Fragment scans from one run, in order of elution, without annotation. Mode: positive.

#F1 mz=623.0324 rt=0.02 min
strong (>30%): 477.9906 540.0062 558.0175 623.0320
medium (5-30%): 393.9692 413.9760 415.9692 455.9864 475.9936 541.0065

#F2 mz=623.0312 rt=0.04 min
strong (>30%): 477.9892 540.0063 623.0312
medium (5-30%): 393.9712 413.9774 415.9730 455.9878 475.9913 541.0102 558.0161

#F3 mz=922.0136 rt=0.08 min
strong (>30%): 922.0129
weak (<5%): 301.1176 302.1334 373.9034 411.8973 677.9478

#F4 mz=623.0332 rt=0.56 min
strong (>30%): 477.9915 540.0067 558.0167 623.0323
medium (5-30%): 331.9545 393.9717 413.9776 415.9703 455.9880 475.9927

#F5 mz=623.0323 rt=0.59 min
strong (>30%): 477.9881 540.0056 558.0161 623.0325
medium (5-30%): 331.9539 393.9704 413.9769 415.9712 455.9879 475.9914

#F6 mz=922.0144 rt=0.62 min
strong (>30%): 922.0153
medium (5-30%): 301.1422
weak (<5%): 215.0452 565.9698 677.8987 677.9990 789.9988 808.8274

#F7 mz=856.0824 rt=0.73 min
strong (>30%): 235.0593
medium (5-30%): 236.0613 643.9719 644.0225
weak (<5%): 192.9553 233.0568 237.0644 531.9393 646.0289

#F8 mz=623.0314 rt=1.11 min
strong (>30%): 477.9882 540.0059 558.0165 623.0323
medium (5-30%): 393.9704 413.9744 415.9728 455.9861 475.9932 541.0095

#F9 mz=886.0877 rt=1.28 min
strong (>30%): 265.0674
medium (5-30%): 265.0045 266.0771 267.0829 340.2443 611.8929 643.9937
weak (<5%): 265.1418

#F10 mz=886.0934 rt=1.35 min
strong (>30%): 265.0677
medium (5-30%): 235.0589 266.0634 337.2119 643.9943 644.0233
weak (<5%): 131.0069 265.0032 311.1824 629.0455

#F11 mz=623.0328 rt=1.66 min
strong (>30%): 477.9868 540.0056 623.0331
medium (5-30%): 393.9702 413.9761 415.9730 455.9881 475.9947 541.0088 558.0168

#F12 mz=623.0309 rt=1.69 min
strong (>30%): 477.9899 540.0058 558.0160 623.0322
medium (5-30%): 393.9688 413.9784 415.9726 455.9866 475.9933 541.0091

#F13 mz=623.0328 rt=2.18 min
strong (>30%): 477.9890 540.0049 558.0182 623.0319
medium (5-30%): 331.9535 393.9702 413.9772 415.9727 455.9863 475.9911

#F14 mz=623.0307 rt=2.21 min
strong (>30%): 477.9893 540.0060 558.0186 623.0306
medium (5-30%): 331.9542 393.9695 413.9748 415.9714 455.9860 475.9946

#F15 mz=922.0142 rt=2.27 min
strong (>30%): 922.0136
weak (<5%): 301.1425 369.1111 538.8143 677.9802 789.9921 790.9761

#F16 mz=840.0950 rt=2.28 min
strong (>30%): 219.0641 644.0128
medium (5-30%): 220.0629 394.9265 570.2275 622.0350 643.7843 645.0416 646.0110 774.4094

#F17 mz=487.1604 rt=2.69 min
strong (>30%): 209.0770 301.0752
medium (5-30%): 118.9856 146.0711 225.9917 246.9983 261.0657 301.0233 302.0702 319.0784

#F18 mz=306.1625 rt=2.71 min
strong (>30%): 137.0838 259.1177 275.1118 289.1278
medium (5-30%): 138.0888 243.1276 244.1328 261.1357 271.1241 276.1122

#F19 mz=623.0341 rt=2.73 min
strong (>30%): 477.9915 540.0068 558.0189 623.0316
medium (5-30%): 393.9687 413.9727 415.9704 455.9880 475.9911 541.0110

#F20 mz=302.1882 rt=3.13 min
strong (>30%): 229.0958
medium (5-30%): 151.0387 158.0605 185.0707 186.0575 230.1039 241.0809 261.0932
weak (<5%): 97.0712 187.0653

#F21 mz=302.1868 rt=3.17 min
strong (>30%): 186.0568 229.0973
medium (5-30%): 158.0645 185.0707 187.0557 230.0980
weak (<5%): 130.0633 176.0753 203.0828 229.0320

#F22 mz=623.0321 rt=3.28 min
strong (>30%): 477.9902 540.0040 558.0190 623.0338
medium (5-30%): 331.9551 393.9688 415.9707 455.9881 475.9937 541.0054

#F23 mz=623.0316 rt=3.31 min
strong (>30%): 477.9879 540.0057 558.0185 623.0301
medium (5-30%): 393.9707 413.9723 415.9691 455.9874 475.9945 541.0047

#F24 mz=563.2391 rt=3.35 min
strong (>30%): 263.0787 301.0946 319.1047
medium (5-30%): 227.0607 245.0715 264.0804 285.1360 320.1065 342.1279 563.2354

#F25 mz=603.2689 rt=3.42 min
strong (>30%): 263.0797 415.1620
medium (5-30%): 227.0603 245.0697 264.0828 416.1651
weak (<5%): 281.0888 286.0978 417.1695 433.1736

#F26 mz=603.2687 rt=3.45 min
strong (>30%): 263.0800 415.1614
medium (5-30%): 227.0609 245.0698 264.0831 416.1654
weak (<5%): 265.0844 281.0933 286.0974 417.1635

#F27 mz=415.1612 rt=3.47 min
strong (>30%): 245.0699 263.0813
medium (5-30%): 155.0922 181.0561 220.0343 227.0594 233.0735 264.0814 281.0834 286.0945

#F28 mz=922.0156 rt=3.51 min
strong (>30%): 922.0142
weak (<5%): 142.9462 302.1979 445.0948 500.0357 519.2037 577.2031 789.9499

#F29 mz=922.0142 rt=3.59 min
strong (>30%): 922.0117
medium (5-30%): 301.1261 373.1942 373.2290
weak (<5%): 299.1549 374.2480 549.1536 577.3058 764.1150 790.9953

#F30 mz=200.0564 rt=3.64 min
strong (>30%): 139.0417 154.0649 183.0548
medium (5-30%): 108.0203 110.0347 111.0449 121.0296 123.0072 142.0191 142.0359

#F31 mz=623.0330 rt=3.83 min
strong (>30%): 477.9894 540.0051 558.0162 623.0324
medium (5-30%): 331.9535 393.9698 413.9783 415.9714 455.9917 475.9912

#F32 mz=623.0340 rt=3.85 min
strong (>30%): 477.9896 540.0057 558.0153 623.0313
medium (5-30%): 393.9703 413.9773 415.9688 455.9868 475.9909 541.0088

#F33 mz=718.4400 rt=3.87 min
strong (>30%): 144.1037
medium (5-30%): 102.0587 102.0946 123.0842 145.1074 233.1547 524.3159
weak (<5%): 127.0751 170.1215 560.3390

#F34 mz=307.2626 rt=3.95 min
strong (>30%): 290.2123
medium (5-30%): 179.1317 262.2164 290.1327 291.2094
weak (<5%): 122.0649 136.0753 178.1249 192.1363 263.2238

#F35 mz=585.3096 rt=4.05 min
strong (>30%): 135.0058 157.0627
medium (5-30%): 184.0731 227.1384 249.0366 319.1114 439.1538 457.1552 509.2362 527.2357

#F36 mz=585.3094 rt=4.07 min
strong (>30%): 135.0029 157.0630 227.1402
medium (5-30%): 158.0656 170.9906 184.0725 319.1162 439.1500 457.1589 527.2324

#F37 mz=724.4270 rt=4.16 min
strong (>30%): 724.4197
medium (5-30%): 337.1131 580.3489 581.3503
weak (<5%): 104.1131 156.0779 247.0720 291.1320 567.3092 582.3611

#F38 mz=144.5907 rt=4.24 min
strong (>30%): 116.0517
medium (5-30%): 117.0560 128.0484 134.0638
weak (<5%): 115.0576 118.0635 130.0681 140.0510 141.0574 142.0683

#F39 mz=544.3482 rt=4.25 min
strong (>30%): 102.0585 144.1034
medium (5-30%): 102.0945 103.1000 123.0819 145.1070 233.1512
weak (<5%): 113.0671 123.0572 137.0995

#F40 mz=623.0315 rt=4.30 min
strong (>30%): 477.9891 540.0058 558.0156 623.0316
medium (5-30%): 393.9703 413.9743 415.9706 455.9879 475.9917 541.0105

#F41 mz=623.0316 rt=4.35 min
strong (>30%): 477.9892 540.0056 623.0309
medium (5-30%): 331.9544 393.9688 413.9771 455.9895 475.9944 541.0042 558.0187

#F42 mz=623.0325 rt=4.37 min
strong (>30%): 477.9890 540.0065 558.0137 623.0319
medium (5-30%): 331.9487 393.9694 413.9742 415.9741 455.9857 475.9945

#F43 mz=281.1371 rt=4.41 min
strong (>30%): 157.0627
medium (5-30%): 97.0314 98.0335 105.0382 107.0877 129.0666 145.1059 149.0242 158.0672 241.1569

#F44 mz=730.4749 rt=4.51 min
strong (>30%): 158.1174 556.3501
medium (5-30%): 116.1079 123.0816 159.1253 174.1072 233.1355 233.1563 557.3464 574.3560

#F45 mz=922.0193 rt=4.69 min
strong (>30%): 922.0173
medium (5-30%): 544.2209 544.2682
weak (<5%): 286.1198 289.1004 399.1905 504.2884 522.3134 650.2592

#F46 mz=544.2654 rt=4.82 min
strong (>30%): 544.2703
weak (<5%): 339.2614 486.2873 508.2545 518.1967 524.2079 526.2168 527.2477 534.7233 542.2361

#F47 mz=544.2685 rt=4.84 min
strong (>30%): 544.2680
weak (<5%): 147.0083 168.1048 181.0910 293.2080 339.2718 348.1067 508.2334 526.2646 542.2529

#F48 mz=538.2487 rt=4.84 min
strong (>30%): 538.2480
medium (5-30%): 148.0088 184.0749 502.2219 504.2271 520.2482 521.2525
weak (<5%): 135.0043 395.2616 520.1616

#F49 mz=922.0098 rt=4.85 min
strong (>30%): 922.0167
medium (5-30%): 134.9972 544.2621 660.1891
weak (<5%): 107.0903 301.1272 301.1578 464.2827 545.2448 685.1000

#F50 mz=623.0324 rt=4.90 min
strong (>30%): 477.9898 540.0070 558.0193 623.0308
medium (5-30%): 331.9554 393.9664 413.9752 415.9707 455.9872 475.9936

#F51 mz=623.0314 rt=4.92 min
strong (>30%): 477.9895 540.0050 558.0168 623.0303
medium (5-30%): 331.9539 393.9686 413.9759 415.9672 455.9859 475.9906

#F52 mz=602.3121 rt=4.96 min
strong (>30%): 602.3060
medium (5-30%): 140.0691 600.2415
weak (<5%): 150.0001 245.1273 251.1257 400.1771 487.2685 596.2769 599.3021

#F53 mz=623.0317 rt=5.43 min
strong (>30%): 477.9893 540.0056 558.0173 623.0284
medium (5-30%): 393.9711 413.9755 415.9715 455.9895 475.9933 541.0073

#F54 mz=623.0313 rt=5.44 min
strong (>30%): 477.9865 540.0060 558.0181 623.0315
medium (5-30%): 331.9600 393.9712 413.9777 415.9725 455.9867 475.9945

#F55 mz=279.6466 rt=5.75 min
strong (>30%): 184.0764 216.9804 228.9808
medium (5-30%): 104.1083 131.0046 149.0169 167.0202 190.9650 240.0982 258.0467

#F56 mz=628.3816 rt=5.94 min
strong (>30%): 188.0935 220.0360 544.3328
medium (5-30%): 122.0623 134.0632 140.0709 152.0744 206.1004 526.3253 545.3454

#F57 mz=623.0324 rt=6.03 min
strong (>30%): 477.9930 540.0056 558.0179 623.0294
medium (5-30%): 331.9524 393.9702 413.9767 415.9682 455.9904 475.9961

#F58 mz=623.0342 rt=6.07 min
strong (>30%): 477.9907 540.0059 623.0346
medium (5-30%): 331.9545 393.9730 413.9767 415.9691 455.9922 475.9944 558.0167

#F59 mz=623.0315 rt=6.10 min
strong (>30%): 477.9887 540.0048 558.0163 623.0291
medium (5-30%): 331.9466 393.9681 413.9789 415.9739 455.9881 475.9933

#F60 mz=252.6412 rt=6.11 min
strong (>30%): 190.9618
medium (5-30%): 136.9320 154.9428 172.9560 190.9216 192.9685 195.1223 210.9685 228.9862
weak (<5%): 118.9230

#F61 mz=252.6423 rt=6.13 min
strong (>30%): 190.9625
medium (5-30%): 136.9218 154.9432 156.9544 172.9493 190.9261 194.9541 208.9730 210.9681 230.9869

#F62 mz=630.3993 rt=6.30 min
strong (>30%): 188.0926 546.3586
medium (5-30%): 122.0618 140.0728 152.0715 170.0805 206.1018 220.0375 528.3335 547.3654

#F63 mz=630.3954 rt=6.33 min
strong (>30%): 188.0942 220.0370 546.3535
medium (5-30%): 122.0608 140.0717 152.0742 170.0827 301.1377 528.3365 547.3526

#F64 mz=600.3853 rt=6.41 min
strong (>30%): 122.0613 140.0725 158.0831 176.0928 220.0395
medium (5-30%): 104.1083 487.2735 528.3447 546.3600 547.3378

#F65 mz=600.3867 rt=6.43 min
strong (>30%): 122.0628 140.0712 158.0835 176.0939 220.0382 546.3456
medium (5-30%): 159.0918 487.2770 528.3479 529.3318

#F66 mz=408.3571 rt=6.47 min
strong (>30%): 184.0727 376.3268
medium (5-30%): 125.0054 185.0831 225.0472 264.2670 305.2706 377.3338 378.3279 408.3557

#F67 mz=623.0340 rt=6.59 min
strong (>30%): 477.9884 540.0062 558.0162 623.0306
medium (5-30%): 331.9537 393.9677 413.9750 415.9684 455.9862 475.9924

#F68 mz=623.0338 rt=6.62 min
strong (>30%): 477.9874 540.0057 558.0164 623.0302
medium (5-30%): 331.9525 393.9720 413.9756 415.9710 455.9880 475.9928

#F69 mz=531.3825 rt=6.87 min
strong (>30%): 531.3769
medium (5-30%): 184.0744 187.1458 188.1476 189.1648 201.1561 205.1309 205.1621 241.1968 375.3074

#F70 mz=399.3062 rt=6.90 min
strong (>30%): 399.3018
medium (5-30%): 184.0761 264.2658 329.1942
weak (<5%): 131.0021 203.1799 217.0802 242.2178 257.0276 397.3336

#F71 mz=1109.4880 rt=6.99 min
strong (>30%): 273.0290 385.1529
medium (5-30%): 274.0352 386.1543
weak (<5%): 184.0767 273.9951 291.0390 314.0542 403.1606 426.1730

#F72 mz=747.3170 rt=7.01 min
strong (>30%): 184.0761 273.0283 385.1534
medium (5-30%): 274.0346 291.0421 308.2929 310.3093 386.1401
weak (<5%): 314.0526 387.2779

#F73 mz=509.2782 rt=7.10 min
strong (>30%): 509.2740
medium (5-30%): 124.9926 184.0767 453.2252
weak (<5%): 135.1200 273.0763 289.0853 313.1429 453.1725 506.3050

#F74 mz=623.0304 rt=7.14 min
strong (>30%): 477.9868 540.0042 558.0160 623.0331
medium (5-30%): 331.9510 393.9682 413.9726 415.9744 455.9853 475.9939

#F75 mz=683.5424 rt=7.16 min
strong (>30%): 184.0763 353.2649
medium (5-30%): 349.0733 349.2687 350.2817 354.2684 355.2661 622.0402 680.4339 681.4178

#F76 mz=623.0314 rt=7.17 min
strong (>30%): 477.9902 540.0057 558.0181 623.0305
medium (5-30%): 331.9536 393.9696 413.9681 415.9684 455.9908 475.9937

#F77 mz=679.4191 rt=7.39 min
strong (>30%): 184.0723 679.4161
weak (<5%): 184.0306 185.0691 349.2660 413.1874 461.2504 622.0477 677.3929 677.4312

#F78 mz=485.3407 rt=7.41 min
strong (>30%): 275.1126 485.3354
medium (5-30%): 97.0667 184.0737 228.2347 276.1143 283.2526 427.3428 465.2464 483.3668

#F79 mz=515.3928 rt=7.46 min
strong (>30%): 515.3903
medium (5-30%): 111.0883 184.0737 256.2639 257.2560 275.1009 283.2635 457.3436 512.5013 513.3241

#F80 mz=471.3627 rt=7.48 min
strong (>30%): 471.3685
medium (5-30%): 469.3449
weak (<5%): 107.0881 123.1188 149.0952 216.1941 219.1752 317.2433 367.2592 409.2811

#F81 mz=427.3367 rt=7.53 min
strong (>30%): 427.3364
medium (5-30%): 147.0871 185.0756 185.1262 189.0784 213.1602 253.1902 279.2477 351.3014 425.2897

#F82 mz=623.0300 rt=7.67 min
strong (>30%): 477.9899 540.0090 558.0171 623.0320
medium (5-30%): 351.9614 393.9722 413.9724 415.9713 455.9865 475.9919

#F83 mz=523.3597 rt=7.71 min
strong (>30%): 523.3590
medium (5-30%): 184.0749 211.0959 313.2708 521.3439
weak (<5%): 95.0862 140.0758 503.3408 516.3996 521.1675

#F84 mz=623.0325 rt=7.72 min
strong (>30%): 393.9666 477.9882 540.0060 558.0180 623.0342
medium (5-30%): 413.9754 415.9620 455.9883 475.9911 541.0044

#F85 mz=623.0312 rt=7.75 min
strong (>30%): 477.9877 540.0056 558.0175 623.0330
medium (5-30%): 331.9527 393.9651 415.9745 455.9840 475.9930 541.0030

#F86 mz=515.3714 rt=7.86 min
strong (>30%): 107.0893 111.0890 185.1126 256.2629 257.2550 283.2618 311.2905 513.4015
medium (5-30%): 165.1027 284.2602

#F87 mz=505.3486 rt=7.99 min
strong (>30%): 505.3485
weak (<5%): 107.0829 184.0773 207.0936 249.1185 329.2389 463.2962 503.3243

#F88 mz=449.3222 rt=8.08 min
strong (>30%): 449.3216
medium (5-30%): 128.0243 447.3244
weak (<5%): 173.1339 177.0872

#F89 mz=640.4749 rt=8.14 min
strong (>30%): 640.4771
medium (5-30%): 184.0669 244.1177 274.0871 341.1663 573.3796 599.4025 637.4156 638.4686 638.9581

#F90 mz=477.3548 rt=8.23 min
strong (>30%): 477.3531
weak (<5%): 142.0874 151.0928 173.1492 178.0752 246.1629 252.8854 283.1393 475.2957

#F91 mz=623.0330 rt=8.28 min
strong (>30%): 477.9822 540.0054 623.0265
medium (5-30%): 331.9546 393.9636 413.9793 415.9725 455.9855 475.9855 558.0135

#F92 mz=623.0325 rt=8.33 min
strong (>30%): 393.9693 477.9946 540.0059 558.0144 623.0275
medium (5-30%): 331.9524 415.9641 415.9794 455.9826 475.9933

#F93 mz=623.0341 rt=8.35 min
strong (>30%): 477.9717 540.0102 558.0164 623.0302
medium (5-30%): 331.9542 393.9768 415.9602 455.9668 455.9932 475.9896

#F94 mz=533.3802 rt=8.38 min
strong (>30%): 533.3787
weak (<5%): 159.1256 200.9578 244.8557 249.1059 250.1177 465.2421 465.3326 473.3763 531.3848

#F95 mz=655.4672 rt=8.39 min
strong (>30%): 321.2375 619.4878
medium (5-30%): 135.0108 184.0718 226.9503 227.1289 322.2495 620.4912 652.4842 653.4276

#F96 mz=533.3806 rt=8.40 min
strong (>30%): 533.3765
weak (<5%): 179.0593 184.8874 211.0835 225.1122 249.1144 401.2928 465.2312 495.3025 531.3983

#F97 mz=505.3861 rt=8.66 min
strong (>30%): 505.3852
medium (5-30%): 184.8835
weak (<5%): 95.0910 110.0390 185.8883 200.9522 252.8842 253.8824 467.3443 503.3828

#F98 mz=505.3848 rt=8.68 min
strong (>30%): 505.3867
medium (5-30%): 184.8894 252.8815 503.3697
weak (<5%): 249.1302 371.3199 485.3670 502.3519 502.4319 503.3109

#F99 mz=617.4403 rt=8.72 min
strong (>30%): 617.4371
medium (5-30%): 331.1428 332.1537 333.1635 615.4221
weak (<5%): 226.9541 315.1558 334.1683 411.3519 599.4185

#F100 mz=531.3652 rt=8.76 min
strong (>30%): 531.3688
medium (5-30%): 158.9659 200.9530 377.3006
weak (<5%): 159.9610 190.9268 226.9588 247.0387 487.3742 529.3813

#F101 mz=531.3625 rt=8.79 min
strong (>30%): 531.3638
medium (5-30%): 249.1459
weak (<5%): 158.9628 200.9483 233.1147 235.1239 291.2451 499.3602 529.3334 529.3876

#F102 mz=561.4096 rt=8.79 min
strong (>30%): 561.4081
medium (5-30%): 559.3804 559.4390
weak (<5%): 184.8934 219.0978 249.1093 275.1156 275.1640 277.1059 277.1367

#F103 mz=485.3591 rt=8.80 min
strong (>30%): 201.0884 485.3559
medium (5-30%): 202.0891
weak (<5%): 111.0450 174.1321 228.2329

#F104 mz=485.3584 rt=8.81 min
strong (>30%): 201.0882 485.3551
medium (5-30%): 111.0474 202.0900 226.9510
weak (<5%): 105.0631 203.0834 213.0266 228.2361 445.3333

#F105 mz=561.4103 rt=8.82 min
strong (>30%): 561.4119
medium (5-30%): 275.1231
weak (<5%): 218.9273 276.1217 305.1683 429.3334 442.3910 559.3735 559.4181 559.5234

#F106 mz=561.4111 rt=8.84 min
strong (>30%): 561.4114
medium (5-30%): 429.3273
weak (<5%): 200.9608 249.1107 275.0951 275.1310 305.1593 559.3868 559.4371 559.5264

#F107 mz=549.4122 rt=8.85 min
strong (>30%): 549.4098
medium (5-30%): 261.1466 263.1292 291.1810 313.1881 357.2827 497.2715 546.4225 547.3381 547.4277

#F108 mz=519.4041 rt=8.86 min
strong (>30%): 519.3995
medium (5-30%): 135.0080 163.1176 233.1019 235.1227 252.8800 382.2652 516.3734 517.3711 517.4395

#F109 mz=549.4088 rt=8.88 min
strong (>30%): 549.4111
medium (5-30%): 263.1648 291.1917 313.1766 547.3871 547.4302
weak (<5%): 176.0576 197.0807 265.1370 546.6002

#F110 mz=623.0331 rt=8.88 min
strong (>30%): 475.9963 477.9858 540.0017 623.0272
medium (5-30%): 393.9792 413.9849 455.9920 539.9382 541.0111 558.0287

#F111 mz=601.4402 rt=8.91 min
strong (>30%): 317.1708
medium (5-30%): 315.1541 318.1761 601.4437
weak (<5%): 226.9542 315.1103 316.1615 319.1790 599.4193 599.4778

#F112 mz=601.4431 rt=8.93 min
strong (>30%): 317.1699
medium (5-30%): 315.1557 318.1747 601.4458
weak (<5%): 200.9537 319.1886 532.4523 533.4742 599.4336 599.4741

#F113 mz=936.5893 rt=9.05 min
strong (>30%): 326.0603
medium (5-30%): 206.0119 226.8990 226.9258 226.9542 290.0439 308.0492 326.0184 731.4998 918.5762

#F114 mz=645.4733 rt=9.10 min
strong (>30%): 233.0756 643.4317 645.4728
medium (5-30%): 164.9190 333.1711 334.1593 443.3352 578.5215 643.3234 643.6574

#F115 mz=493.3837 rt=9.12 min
strong (>30%): 269.1321 381.2585 493.3860
medium (5-30%): 223.1349 270.1438 382.2529
weak (<5%): 269.0860 381.1606 383.2948 491.4146

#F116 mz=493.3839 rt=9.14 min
strong (>30%): 381.2614 382.2600 493.3835
medium (5-30%): 110.1275 242.8493 269.1319 381.2035
weak (<5%): 184.8755 223.1260 270.1388

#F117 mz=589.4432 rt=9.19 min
strong (>30%): 333.2010 589.4435
medium (5-30%): 142.9404 275.1232 334.2151 587.4105 587.4404 587.4948
weak (<5%): 135.0093 305.1719

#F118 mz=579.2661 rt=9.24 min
strong (>30%): 142.9405 164.9230
medium (5-30%): 577.4410
weak (<5%): 142.9044 151.0298 184.0732 259.2355 576.4276 576.4879 577.2886

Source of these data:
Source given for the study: animalia
MS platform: maXis
Preparation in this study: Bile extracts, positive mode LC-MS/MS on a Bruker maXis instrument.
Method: positive mode LC-MS/MS, maXis
Material: bile
Dataset: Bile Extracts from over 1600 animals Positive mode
